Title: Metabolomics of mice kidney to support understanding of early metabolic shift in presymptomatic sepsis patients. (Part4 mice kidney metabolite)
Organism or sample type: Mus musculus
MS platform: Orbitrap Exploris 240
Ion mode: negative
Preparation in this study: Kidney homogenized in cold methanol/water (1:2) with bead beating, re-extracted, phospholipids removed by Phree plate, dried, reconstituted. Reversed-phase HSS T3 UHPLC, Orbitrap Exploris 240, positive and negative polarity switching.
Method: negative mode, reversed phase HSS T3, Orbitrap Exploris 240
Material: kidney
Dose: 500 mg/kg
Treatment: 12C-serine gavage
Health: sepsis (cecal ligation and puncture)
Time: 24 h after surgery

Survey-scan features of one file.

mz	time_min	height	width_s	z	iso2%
242.887	4.09	6.8e4	5	-	-
656.715	4.10	8.5e4	6	-	-
122.894	4.10	6.1e4	76	-	-
210.879	4.10	6.0e4	5	-	-
116.929	4.12	3.0e5	5	-	-
219.863	4.12	1.6e5	5	-	-
209.834	4.12	1.5e5	6	-	-
238.875	4.12	1.2e5	6	-	-
293.885	4.12	1.1e5	4	-	-
123.878	4.12	9.2e4	6	-	-
228.846	4.12	6.5e4	5	-	-
283.856	4.12	5.6e4	5	-	-
129.936	4.13	3.3e5	4	-	-
233.931	4.13	1.6e5	79	-	-
303.913	4.13	1.3e5	5	-	-
85.947	4.13	1.2e5	5	-	-
213.873	4.13	1.1e5	6	-	-
248.904	4.13	9.9e4	6	-	-
252.916	4.13	9.8e4	6	-	-
101.934	4.13	7.5e4	4	-	-
115.921	4.13	5.7e4	4	-	-
348.859	4.14	2.2e5	62	-	-
101.941	4.14	2.0e5	86	-	-
158.908	4.14	8.6e4	31	-	-
213.918	4.14	8.4e4	3	-	-
342.997	4.15	2.8e5	3	-	-
143.935	4.15	1.8e5	68	-	-
389.003	4.15	1.5e5	3	-	-
596.882	4.15	1.4e5	3	1	-
103.920	4.15	1.2e5	25	-	-
146.931	4.15	6.5e4	32	-	-
292.000	4.15	5.8e4	4	-	-
264.981	4.16	3.5e5	7	-	-
166.051	4.16	2.5e5	5	1	-
321.015	4.16	2.4e5	7	1	-
273.015	4.16	1.5e5	7	-	-
370.161	4.16	1.3e5	7	1	-
475.095	4.16	9.2e4	7	1	-
373.076	4.16	8.1e4	7	-	-
102.934	4.16	7.6e4	17	-	-
523.032	4.16	7.2e4	6	-	-
416.167	4.16	6.5e4	4	-	-
429.090	4.16	6.2e4	7	-	-
392.945	4.16	6.0e4	8	-	-
681.971	4.17	1.3e5	6	1	-
608.121	4.17	1.1e5	6	1	-
377.089	4.17	1.1e5	6	1	-
89.941	4.17	1.0e5	6	-	-
507.037	4.17	8.3e4	5	1	22
229.025	4.17	7.9e4	6	-	-
284.026	4.19	4.1e5	5	1	6
852.300	4.19	3.0e5	5	1	13
377.151	4.19	2.6e5	4	1	-
481.165	4.19	1.5e5	5	1	36
130.087	4.19	1.5e5	5	-	-
489.198	4.19	1.2e5	5	1	-
937.389	4.19	1.1e5	3	1	-
462.240	4.19	9.6e4	4	-	-
314.114	4.19	9.5e4	5	-	-
767.060	4.19	9.5e4	3	1	-
401.198	4.19	9.2e4	5	-	-
508.184	4.19	8.7e4	5	1	-
257.957	4.19	7.8e4	6	-	-
369.115	4.19	7.7e4	3	-	-
396.076	4.19	7.4e4	6	-	-
722.213	4.19	7.3e4	5	1	51
693.211	4.19	7.0e4	5	1	-
319.036	4.19	6.8e4	6	-	-
842.271	4.19	6.8e4	5	1	36
217.004	4.19	6.3e4	5	-	-
187.030	4.19	6.2e4	5	-	-
358.103	4.20	4.3e5	5	1	-
220.991	4.20	3.3e5	6	1	33
559.181	4.20	2.3e5	5	1	-
519.038	4.20	1.8e5	5	1	9
404.109	4.20	1.6e5	5	1	-
317.021	4.20	1.5e5	5	1	-
255.960	4.20	1.4e5	5	-	-
213.010	4.20	1.1e5	5	-	-
232.028	4.20	8.5e4	5	-	-
219.983	4.20	8.4e4	5	-	-
314.094	4.20	8.0e4	5	-	-
443.193	4.20	7.3e4	5	-	-
256.031	4.20	6.6e4	5	-	-
274.023	4.20	6.5e4	5	-	-
128.878	4.20	5.8e4	8	-	-
363.107	4.21	1.6e5	5	1	35
306.080	4.21	1.5e5	6	-	-
419.082	4.21	1.0e5	4	1	-
248.023	4.21	9.7e4	5	-	-
87.925	4.21	9.6e4	7	-	-
349.868	4.21	7.9e4	7	-	-
421.948	4.21	7.8e4	7	-	-
344.006	4.21	5.8e4	5	-	-
403.087	4.22	2.7e5	4	1	-
235.076	4.22	2.4e5	4	-	-
317.998	4.22	1.9e5	4	1	-
387.943	4.22	1.0e5	7	1	-
428.086	4.23	3.4e5	7	-	-
254.952	4.23	1.3e5	8	-	-
307.969	4.23	1.3e5	5	-	-
266.978	4.23	1.1e5	8	-	-
287.987	4.23	9.0e4	5	-	-
256.949	4.23	8.0e4	8	-	-
332.968	4.23	8.0e4	4	-	-
464.063	4.23	7.4e4	7	-	-
447.131	4.24	1.9e5	3	1	-
389.003	4.24	1.2e5	5	1	-
213.918	4.24	7.3e4	5	-	-
343.946	4.24	6.1e4	4	-	-
318.131	4.24	5.6e4	5	-	-
352.013	4.25	1.5e5	4	-	-
362.042	4.25	1.4e5	4	1	-
187.109	4.25	7.1e4	4	-	-
341.984	4.26	1.5e5	3	-	-
341.146	4.26	7.9e4	5	-	-
343.981	4.26	7.7e4	4	-	-
274.973	4.28	4.1e5	3	1	-
130.051	4.28	3.6e5	3	1	-
234.956	4.28	2.7e5	4	1	17
360.062	4.28	2.0e5	3	1	-
264.945	4.28	1.5e5	4	-	-
325.959	4.28	1.3e5	4	-	-
136.028	4.28	1.3e5	3	-	-
88.040	4.28	9.4e4	5	-	-
365.043	4.28	7.6e4	3	-	-
310.950	4.28	6.9e4	4	-	-
263.959	4.28	6.6e4	4	-	-
320.979	4.28	6.6e4	3	-	-
409.078	4.28	6.2e4	3	-	-
350.034	4.28	6.0e4	3	-	-
279.954	4.29	2.1e5	3	-	-
239.903	4.29	1.2e5	10	-	-
516.925	4.29	7.2e4	3	-	-
275.959	4.29	6.7e4	3	-	-
73.030	4.30	2.7e5	3	-	-
116.929	4.30	2.2e5	8	-	-
173.093	4.30	5.8e4	4	-	-
251.913	4.31	3.4e5	4	-	-
261.942	4.31	2.6e5	4	-	-
199.942	4.31	1.1e5	3	-	-
253.910	4.31	1.0e5	4	1	-
232.988	4.31	6.4e4	4	-	-
216.944	4.31	6.1e4	4	-	-
241.884	4.32	4.4e5	4	-	-
243.881	4.32	2.8e5	4	1	16
206.915	4.32	7.4e4	4	-	-
279.858	4.32	6.1e4	4	-	-
234.927	4.32	6.0e4	4	-	-
277.861	4.32	5.8e4	4	-	-
175.025	4.33	4.1e5	4	1	-
160.842	4.33	2.0e5	5	-	-
162.839	4.33	2.0e5	6	-	-
157.014	4.33	1.8e5	4	-	-
164.836	4.33	7.3e4	6	-	-
197.808	4.35	1.2e5	4	-	-
173.926	4.35	9.6e4	7	-	-
144.923	4.35	8.5e4	6	-	-
257.819	4.35	8.5e4	5	-	-
252.916	4.35	6.4e4	6	-	-
123.878	4.35	6.3e4	4	-	-
207.837	4.36	3.3e5	4	-	-
205.840	4.36	3.1e5	4	-	-
197.902	4.36	3.1e5	5	-	-
219.845	4.36	1.6e5	6	-	-
229.874	4.36	1.5e5	9	-	-
163.847	4.36	1.5e5	4	-	-
161.850	4.36	1.2e5	4	-	-
199.899	4.36	1.2e5	5	-	-
219.863	4.36	1.1e5	4	-	-
238.875	4.36	1.1e5	4	-	-
293.885	4.36	1.1e5	4	-	-
303.913	4.36	1.1e5	8	-	-
352.101	4.36	1.1e5	3	-	-
209.834	4.36	1.0e5	4	-	-
221.842	4.36	1.0e5	5	-	-
248.904	4.36	9.6e4	9	-	-
187.874	4.36	9.6e4	4	-	-
223.902	4.36	9.5e4	6	-	-
153.913	4.36	8.7e4	5	-	-
195.811	4.36	8.6e4	4	-	-
129.867	4.36	8.4e4	4	-	-
255.822	4.36	7.9e4	4	-	-
148.879	4.36	7.5e4	4	-	-
85.947	4.36	7.4e4	12	-	-
133.907	4.36	7.4e4	10	-	-
211.918	4.36	6.7e4	4	-	-
257.914	4.36	6.2e4	10	-	-
275.919	4.36	6.2e4	8	-	-
199.805	4.36	6.1e4	4	-	-
283.856	4.36	6.1e4	4	-	-
265.890	4.36	6.0e4	4	-	-
501.268	4.36	5.9e4	3	-	-
180.900	4.37	9.7e4	5	-	-
170.871	4.37	8.9e4	5	-	-
511.793	4.37	8.9e4	5	1	-
465.787	4.37	7.4e4	6	1	-
341.984	4.38	2.2e5	2	-	-
137.036	4.38	1.8e5	4	-	-
343.981	4.38	1.2e5	2	-	-
